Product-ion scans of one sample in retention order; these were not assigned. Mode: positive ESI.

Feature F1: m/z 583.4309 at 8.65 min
> 89.061,46
> 109.102,42
> 227.202,999
> 228.206,153
> 255.229,40
> 283.267,67

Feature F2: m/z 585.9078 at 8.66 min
> 133.089,75
> 199.174,81
> 227.202,999
> 228.205,60
> 255.235,85
> 279.190,41
> 283.265,41
> 585.910,470

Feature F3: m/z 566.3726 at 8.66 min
> 199.172,76
> 227.203,999
> 228.204,164
> 255.228,41
> 282.279,51
> 283.288,49
> 310.308,47
> 563.903,59
> 566.372,699

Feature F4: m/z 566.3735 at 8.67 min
> 85.100,67
> 95.084,27
> 177.113,35
> 183.176,43
> 227.202,678
> 228.202,67
> 255.238,38
> 282.283,31
> 299.313,29
> 563.372,36
> 563.909,59
> 564.399,46
> 566.373,999

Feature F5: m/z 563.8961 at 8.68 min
> 109.101,60
> 133.108,43
> 183.173,70
> 199.171,66
> 227.202,999
> 228.206,221
> 229.205,42
> 255.236,67
> 279.696,46
> 282.285,126
> 301.200,95
> 310.320,68
> 333.195,46
> 560.389,79
> 561.327,126
> 561.382,53
> 562.325,73
> 563.891,155

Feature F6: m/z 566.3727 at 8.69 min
> 175.133,31
> 177.114,26
> 183.176,51
> 199.171,35
> 227.202,511
> 228.203,33
> 255.234,22
> 282.279,44
> 310.308,24
> 311.301,27
> 563.894,67
> 564.395,129
> 566.373,999

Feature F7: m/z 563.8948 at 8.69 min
> 115.080,56
> 117.091,47
> 183.174,47
> 227.203,999
> 228.204,147
> 255.233,65
> 257.180,43
> 282.281,132
> 283.268,46
> 310.307,41
> 561.331,98
> 561.375,43
> 563.892,239

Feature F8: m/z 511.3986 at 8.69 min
> 115.077,42
> 227.206,105
> 256.264,57
> 284.302,54
> 508.344,41
> 508.545,999
> 509.449,40
> 509.549,671
> 511.400,756

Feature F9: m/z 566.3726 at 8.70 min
> 83.084,36
> 117.093,53
> 166.133,27
> 175.138,30
> 183.183,37
> 199.166,87
> 227.203,662
> 228.209,108
> 255.236,45
> 282.280,89
> 283.263,37
> 309.328,39
> 310.311,62
> 311.303,51
> 359.291,33
> 457.279,39
> 563.357,33
> 563.896,230
> 564.396,86
> 564.552,29
> 566.372,999

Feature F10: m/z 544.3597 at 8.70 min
> 87.042,30
> 88.047,33
> 133.082,29
> 147.118,32
> 155.097,35
> 177.115,30
> 183.173,51
> 199.170,59
> 227.202,495
> 228.203,58
> 242.931,40
> 268.955,30
> 291.230,33
> 293.215,29
> 335.160,36
> 476.843,29
> 500.441,31
> 526.574,29
> 536.804,37
> 541.388,36
> 542.414,42
> 544.362,999

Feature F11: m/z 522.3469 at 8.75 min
> 112.114,105
> 171.007,140
> 183.175,84
> 191.899,94
> 206.136,94
> 227.198,642
> 228.210,101
> 229.198,108
> 231.079,91
> 243.194,84
> 248.234,98
> 270.322,84
> 296.953,115
> 311.302,133
> 345.360,147
> 407.279,101
> 464.178,98
> 489.439,94
> 519.330,140
> 519.405,154
> 519.866,115
> 522.351,999

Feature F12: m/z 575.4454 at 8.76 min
> 115.076,143
> 117.055,105
> 117.092,339
> 124.093,117
> 171.141,428
> 172.142,247
> 175.099,190
> 175.136,327
> 177.170,111
> 199.172,777
> 225.218,124
> 227.202,679
> 255.235,999
> 256.237,146
> 331.298,117
> 339.327,111
> 352.251,124
> 557.438,219
> 572.037,219
> 572.427,152
> 572.526,120
> 573.358,346

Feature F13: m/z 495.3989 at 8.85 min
> 86.104,68
> 87.047,93
> 98.986,999
> 116.996,200
> 122.011,68
> 126.135,61
> 137.133,65
> 267.172,233
> 275.850,56
> 283.174,75
> 375.357,49
> 403.334,51
> 403.770,91
> 435.364,324
> 437.219,79
> 437.373,75
> 443.822,49
> 457.336,177
> 492.542,44
> 493.524,42

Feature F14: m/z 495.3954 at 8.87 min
> 83.088,50
> 98.985,999
> 116.993,48
> 187.098,57
> 199.172,45
> 203.133,62
> 267.165,89
> 268.176,47
> 269.304,45
> 283.174,45
> 311.167,47
> 327.106,40
> 435.357,165
> 436.373,81
> 453.335,67
> 457.351,123
> 493.443,56

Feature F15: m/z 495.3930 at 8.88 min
> 87.044,51
> 98.984,999
> 239.266,61
> 267.176,200
> 289.162,40
> 309.110,42
> 435.270,47
> 435.357,334
> 436.355,74
> 457.358,42
> 480.476,58
> 492.490,72
> 492.552,68
> 493.372,51
> 493.548,100

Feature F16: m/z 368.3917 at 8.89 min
> 141.093,48
> 193.070,56
> 199.179,70
> 211.002,89
> 233.174,60
> 263.121,39
> 350.214,52
> 351.281,39
> 355.070,56
> 366.381,130
> 368.391,999

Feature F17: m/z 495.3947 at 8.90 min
> 87.046,98
> 98.985,999
> 99.869,101
> 155.020,90
> 163.149,78
> 169.187,64
> 176.151,109
> 203.124,64
> 240.192,73
> 255.237,78
> 267.172,495
> 268.177,90
> 270.047,101
> 286.883,98
> 309.104,64
> 317.060,56
> 393.248,64
> 431.032,84
> 435.364,215
> 448.353,62
> 451.356,70
> 457.354,274

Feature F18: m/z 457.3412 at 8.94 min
> 85.030,77
> 138.131,50
> 171.142,70
> 186.140,102
> 200.010,40
> 228.206,57
> 289.158,102
> 353.229,67
> 437.283,42
> 440.373,77
> 455.351,45
> 457.346,999

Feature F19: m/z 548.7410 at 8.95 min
> 87.046,372
> 108.083,310
> 117.092,999
> 137.109,222
> 146.113,290
> 175.133,627
> 177.156,89
> 197.788,95
> 198.908,109
> 204.158,194
> 233.175,188
> 291.221,85
> 297.188,140
> 298.343,89
> 336.261,89
> 339.293,89
> 403.240,143
> 411.382,99
> 479.320,126
> 480.342,92
> 489.389,130
> 545.381,143

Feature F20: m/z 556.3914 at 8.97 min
> 81.033,245
> 82.032,134
> 87.046,441
> 101.096,124
> 108.088,289
> 115.077,155
> 117.091,999
> 124.087,365
> 175.136,389
> 186.129,372
> 215.146,489
> 227.207,169
> 233.178,630
> 260.187,134
> 273.183,224
> 292.218,138
> 301.188,127
> 349.379,127
> 369.292,165
> 376.364,179
> 536.500,134
> 554.426,307

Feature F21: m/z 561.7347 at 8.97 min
> 117.091,87
> 175.134,122
> 281.294,97
> 282.280,899
> 283.287,75
> 285.860,43
> 299.307,248
> 309.328,134
> 310.310,999
> 311.317,124
> 327.339,55
> 513.333,42
> 559.378,132
> 559.477,52

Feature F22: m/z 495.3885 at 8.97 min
> 87.042,74
> 98.985,999
> 107.073,57
> 111.113,41
> 137.099,45
> 152.039,47
> 177.108,59
> 178.111,51
> 203.133,51
> 255.230,64
> 264.259,47
> 267.172,185
> 435.360,340
> 436.366,168
> 439.307,41
> 453.326,51
> 457.303,47
> 492.550,96
> 493.456,45
> 493.541,41

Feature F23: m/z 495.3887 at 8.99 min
> 89.064,43
> 98.985,999
> 99.078,41
> 116.994,132
> 171.007,55
> 201.919,53
> 227.191,43
> 267.171,141
> 435.359,297
> 436.358,52
> 437.357,45
> 457.263,42
> 457.339,115
> 493.560,78

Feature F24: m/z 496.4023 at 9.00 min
> 98.985,999
> 116.994,46
> 137.003,41
> 242.294,45
> 267.171,133
> 279.189,44
> 435.360,292
> 436.373,44
> 441.449,45
> 457.341,96
> 494.564,250

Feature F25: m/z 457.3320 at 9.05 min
> 137.095,874
> 171.010,774
> 179.083,799
> 181.100,724
> 190.904,899
> 223.120,525
> 228.175,824
> 236.008,599
> 263.146,649
> 289.155,999
> 297.168,450
> 300.159,924
> 383.202,525
> 396.996,699
> 454.347,899
> 455.335,824
> 455.389,549

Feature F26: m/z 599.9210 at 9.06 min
> 81.031,97
> 85.098,62
> 87.042,82
> 99.079,80
> 117.095,108
> 171.139,79
> 175.134,100
> 189.118,79
> 213.008,62
> 215.164,94
> 218.156,61
> 227.202,846
> 229.016,61
> 255.232,999
> 256.176,76
> 256.234,131
> 269.182,61
> 309.212,62
> 403.302,69
> 429.325,67
> 597.434,102
> 599.923,634

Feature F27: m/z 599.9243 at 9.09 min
> 87.046,72
> 89.061,80
> 109.104,77
> 117.092,112
> 133.087,121
> 171.142,119
> 183.175,75
> 214.152,72
> 227.203,852
> 228.203,162
> 255.232,999
> 256.240,218
> 311.302,100
> 315.218,97
> 323.211,72
> 331.176,82
> 345.231,91
> 359.253,78
> 423.354,77
> 597.431,105
> 597.467,122
> 599.923,610

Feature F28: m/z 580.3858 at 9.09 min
> 99.084,457
> 109.100,170
> 117.090,361
> 135.098,218
> 166.088,250
> 186.126,303
> 227.201,999
> 233.179,228
> 244.165,181
> 255.233,776
> 256.238,197
> 279.191,197
> 281.305,255
> 282.284,191
> 297.287,313
> 302.210,191
> 308.291,260
> 351.242,175
> 577.220,191
> 577.392,197
> 577.920,191
> 578.409,680

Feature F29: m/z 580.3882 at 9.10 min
> 76.080,43
> 81.029,75
> 117.096,145
> 157.106,50
> 175.130,62
> 185.133,39
> 186.129,77
> 227.203,300
> 228.205,40
> 244.170,131
> 255.232,332
> 273.190,76
> 297.166,48
> 301.258,46
> 310.312,104
> 324.286,44
> 343.326,38
> 492.564,38
> 577.505,71
> 577.908,151
> 578.422,177
> 580.389,999

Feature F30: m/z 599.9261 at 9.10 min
> 178.108,67
> 199.073,63
> 199.169,108
> 203.132,65
> 214.150,63
> 227.201,999
> 228.205,132
> 243.170,83
> 255.235,656
> 256.232,126
> 281.112,73
> 293.172,71
> 311.310,65
> 342.247,83
> 349.258,65
> 359.254,79
> 447.330,89
> 486.314,73
> 513.359,71
> 557.430,79
> 597.472,114
> 599.923,650

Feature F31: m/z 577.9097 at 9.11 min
> 117.093,251
> 158.125,105
> 175.135,164
> 181.163,102
> 186.119,158
> 199.166,112
> 225.191,115
> 227.201,999
> 228.207,186
> 244.161,105
> 255.230,807
> 256.238,419
> 280.264,146
> 282.277,152
> 310.320,168
> 313.207,118
> 321.235,112
> 374.250,99
> 514.382,127
> 569.910,115
> 575.382,233
> 577.916,285

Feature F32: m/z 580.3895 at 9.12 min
> 87.045,55
> 101.098,60
> 102.097,36
> 176.142,32
> 181.169,43
> 227.201,267
> 233.182,32
> 255.234,164
> 256.243,48
> 257.000,35
> 273.188,58
> 280.269,68
> 283.275,100
> 301.700,40
> 302.211,35
> 309.323,36
> 517.315,34
> 577.239,34
> 577.898,48
> 578.403,54
> 578.481,42
> 580.384,999

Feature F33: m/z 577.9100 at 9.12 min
> 81.031,137
> 117.092,397
> 135.108,164
> 175.139,496
> 186.127,342
> 227.199,640
> 234.176,137
> 241.204,116
> 255.233,999
> 256.238,359
> 260.179,120
> 268.982,116
> 282.285,185
> 283.262,222
> 296.271,116
> 310.321,215
> 330.100,120
> 378.879,116
> 478.338,195
> 575.386,414
> 576.378,267
> 577.910,352

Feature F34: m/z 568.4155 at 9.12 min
> 117.092,86
> 175.133,69
> 176.136,42
> 227.202,79
> 281.294,181
> 282.281,999
> 283.282,231
> 299.305,204
> 301.315,46
> 309.327,111
> 310.270,43
> 310.312,989
> 311.315,139
> 312.319,69
> 327.338,264
> 328.333,53
> 565.566,949
> 566.573,490

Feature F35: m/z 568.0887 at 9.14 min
> 117.089,59
> 175.135,128
> 227.205,109
> 233.173,50
> 281.295,235
> 282.281,859
> 283.284,252
> 299.308,219
> 309.328,244
> 310.312,999
> 311.312,241
> 327.337,245
> 328.339,63
> 565.452,47
> 565.567,964
> 566.571,591

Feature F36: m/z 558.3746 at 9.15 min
> 89.062,52
> 99.081,50
> 124.088,389
> 125.091,83
> 200.115,49
> 203.124,73
> 227.202,176
> 229.257,47
> 250.252,50
> 255.229,106
> 294.171,50
> 389.261,49
> 503.334,50
> 511.392,65
> 521.527,49
> 548.405,50
> 555.422,67
> 555.924,49
> 556.363,80
> 556.402,107
> 556.532,59
> 558.373,999

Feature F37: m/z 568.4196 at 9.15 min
> 117.091,108
> 146.109,43
> 175.137,74
> 233.182,61
> 281.292,133
> 282.281,953
> 283.283,212
> 291.219,46
> 299.307,214
> 309.331,169
> 310.313,999
> 311.312,139
> 327.338,193
> 328.335,83
> 565.339,46
> 565.510,65
> 565.568,853
> 566.570,347

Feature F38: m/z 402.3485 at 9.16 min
> 93.069,68
> 95.088,61
> 115.114,89
> 123.041,68
> 136.050,94
> 137.059,180
> 138.084,78
> 149.056,68
> 149.093,66
> 150.071,83
> 150.093,71
> 163.067,46
> 177.088,185
> 191.108,121
> 302.809,53
> 400.253,76
> 402.349,999

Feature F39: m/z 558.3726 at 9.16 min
> 87.044,393
> 124.087,239
> 125.084,137
> 157.119,178
> 175.130,82
> 199.181,125
> 203.131,96
> 224.118,82
> 227.207,248
> 228.205,172
> 229.228,87
> 255.216,140
> 256.240,160
> 258.171,166
> 265.279,82
> 279.086,102
> 301.193,117
> 352.981,82
> 537.491,105
> 543.471,96
> 556.371,405
> 558.375,999

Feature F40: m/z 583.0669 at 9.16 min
> 99.084,210
> 115.075,202
> 117.092,845
> 186.121,329
> 215.121,250
> 233.172,250
> 234.186,135
> 256.898,135
> 283.265,234
> 301.191,147
> 302.209,159
> 315.226,139
> 350.165,222
> 351.234,166
> 429.297,170
> 558.031,159
> 563.559,151
> 580.383,999
> 580.890,840
> 580.998,166
> 581.330,135
> 581.388,270

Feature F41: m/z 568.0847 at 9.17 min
> 117.091,152
> 146.115,41
> 175.137,184
> 227.203,89
> 281.297,208
> 282.279,732
> 283.284,199
> 284.290,43
> 299.304,119
> 300.311,93
> 309.327,146
> 310.313,999
> 311.313,287
> 312.310,49
> 327.338,147
> 565.570,984
> 566.566,567

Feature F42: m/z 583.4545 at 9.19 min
> 117.091,148
> 175.134,41
> 195.145,48
> 283.267,86
> 302.202,61
> 371.254,45
> 467.317,44
> 580.383,109
> 580.890,58
> 581.308,46
> 581.442,999
> 583.454,513

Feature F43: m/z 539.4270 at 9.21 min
> 95.015,111
> 114.140,99
> 178.112,105
> 199.908,84
> 225.044,93
> 250.254,84
> 254.254,132
> 281.302,220
> 282.281,999
> 283.281,523
> 285.281,87
> 299.308,316
> 310.317,199
> 373.093,150
> 518.315,102
> 522.487,144
> 524.494,93
> 536.888,90
> 537.246,214
> 537.378,220
> 537.537,490
> 539.420,876

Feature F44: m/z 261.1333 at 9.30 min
> 122.057,172
> 146.058,161
> 162.058,118
> 175.064,999
> 176.078,172
> 188.074,167
> 198.184,91
> 205.053,172
> 214.123,183
> 242.155,129
> 246.055,209
> 258.104,124
> 259.116,150

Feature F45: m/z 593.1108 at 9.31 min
> 81.032,103
> 117.084,149
> 157.109,115
> 175.135,112
> 186.123,106
> 204.154,174
> 236.238,999
> 254.245,255
> 264.268,719
> 273.173,159
> 281.054,131
> 283.268,115
> 291.725,112
> 292.303,137
> 310.312,420
> 311.294,106
> 366.269,171
> 367.296,109
> 558.568,265
> 576.575,610
> 577.583,392
> 591.352,106

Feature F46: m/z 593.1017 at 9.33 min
> 81.033,181
> 115.078,168
> 117.093,999
> 118.096,127
> 137.133,116
> 146.110,166
> 175.134,751
> 186.126,274
> 215.150,241
> 227.204,155
> 233.176,142
> 236.238,388
> 237.238,137
> 244.166,148
> 254.244,197
> 255.251,153
> 264.267,323
> 273.209,124
> 291.222,186
> 310.309,171
> 576.572,960
> 577.573,264

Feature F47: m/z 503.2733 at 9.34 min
> 157.123,692
> 198.076,596
> 199.173,846
> 203.127,384
> 221.135,481
> 244.235,365
> 249.217,500
> 261.176,807
> 277.150,461
> 311.299,423
> 333.211,442
> 359.202,384
> 457.282,442
> 458.289,481
> 484.364,307
> 488.074,327
> 500.281,384
> 501.324,999

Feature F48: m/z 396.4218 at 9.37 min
> 115.141,63
> 147.117,49
> 157.118,43
> 200.200,78
> 228.233,98
> 377.290,41
> 379.306,53
> 384.206,84
> 394.213,170
> 394.254,39
> 394.419,47
> 396.424,999

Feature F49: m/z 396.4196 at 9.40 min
> 111.121,73
> 172.173,53
> 173.175,47
> 199.069,53
> 199.151,73
> 227.201,40
> 228.204,53
> 284.303,124
> 377.308,80
> 379.306,47
> 394.210,113
> 394.316,38
> 396.424,999

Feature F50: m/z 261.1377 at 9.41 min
> 122.106,204
> 163.056,275
> 174.057,255
> 175.060,999
> 175.106,316
> 231.030,285

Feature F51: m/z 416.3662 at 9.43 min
> 80.947,86
> 135.082,61
> 150.071,120
> 151.074,561
> 152.082,65
> 164.082,59
> 178.098,48
> 191.111,118
> 192.107,67
> 205.088,42
> 206.121,68
> 219.149,53
> 247.170,70
> 250.743,59
> 341.192,53
> 348.192,72
> 369.229,40
> 398.352,36
> 414.314,38
> 414.374,126
> 414.434,36
> 416.365,999

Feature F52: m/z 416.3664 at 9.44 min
> 76.085,43
> 115.078,100
> 139.051,89
> 150.068,127
> 151.077,716
> 152.075,73
> 190.134,81
> 191.108,146
> 205.109,67
> 273.225,57
> 299.190,70
> 372.233,59
> 414.345,49
> 416.370,999

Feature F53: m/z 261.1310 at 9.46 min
> 128.064,81
> 133.100,106
> 147.063,91
> 170.055,81
> 175.064,670
> 176.067,72
> 198.127,78
> 215.068,66
> 261.131,999

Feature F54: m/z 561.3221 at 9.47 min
> 111.078,48
> 115.077,51
> 124.086,615
> 215.160,50
> 236.179,51
> 281.296,96
> 282.285,222
> 299.309,87
> 301.296,84
> 309.295,77
> 310.307,169
> 513.361,53
> 515.319,116
> 540.540,111
> 544.505,53
> 551.312,61
> 551.703,60
> 558.366,58
> 558.515,102
> 559.378,729
> 559.514,89
> 561.319,999

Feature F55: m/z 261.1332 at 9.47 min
> 130.068,177
> 147.069,287
> 175.066,828
> 176.072,144
> 189.081,127
> 235.083,110
> 246.052,121
> 259.141,155
> 261.133,999

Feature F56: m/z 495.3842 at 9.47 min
> 87.044,50
> 98.985,999
> 116.994,81
> 118.976,41
> 157.121,47
> 169.195,47
> 267.176,114
> 268.175,48
> 274.182,67
> 283.271,47
> 401.271,42
> 435.359,337
> 436.365,64
> 437.362,56
> 450.911,41
> 492.547,45
> 493.241,67
> 493.526,101

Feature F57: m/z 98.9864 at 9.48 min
> 98.091,50
> 98.984,999
> 99.057,177

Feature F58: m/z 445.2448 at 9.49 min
> 155.140,95
> 181.049,112
> 205.129,68
> 205.158,71
> 341.187,68
> 341.212,122
> 351.256,54
> 422.031,119
> 442.908,75
> 443.291,455
> 443.333,506
> 445.246,999

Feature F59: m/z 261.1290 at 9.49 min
> 134.100,89
> 175.064,453
> 176.065,76
> 219.875,105
> 231.030,76
> 239.880,76
> 261.131,999

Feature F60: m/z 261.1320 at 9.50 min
> 147.068,148
> 161.055,148
> 162.055,136
> 175.063,551
> 176.070,72
> 178.128,76
> 188.071,72
> 188.092,188
> 190.074,128
> 259.288,92
> 261.135,999

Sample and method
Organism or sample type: Homo sapiens
MS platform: maXis impact HD
This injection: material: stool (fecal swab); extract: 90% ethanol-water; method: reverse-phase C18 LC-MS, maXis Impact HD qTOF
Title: American Gut Phase 1 - Metabolomics
Keywords: human, stool, fecal, metabolome
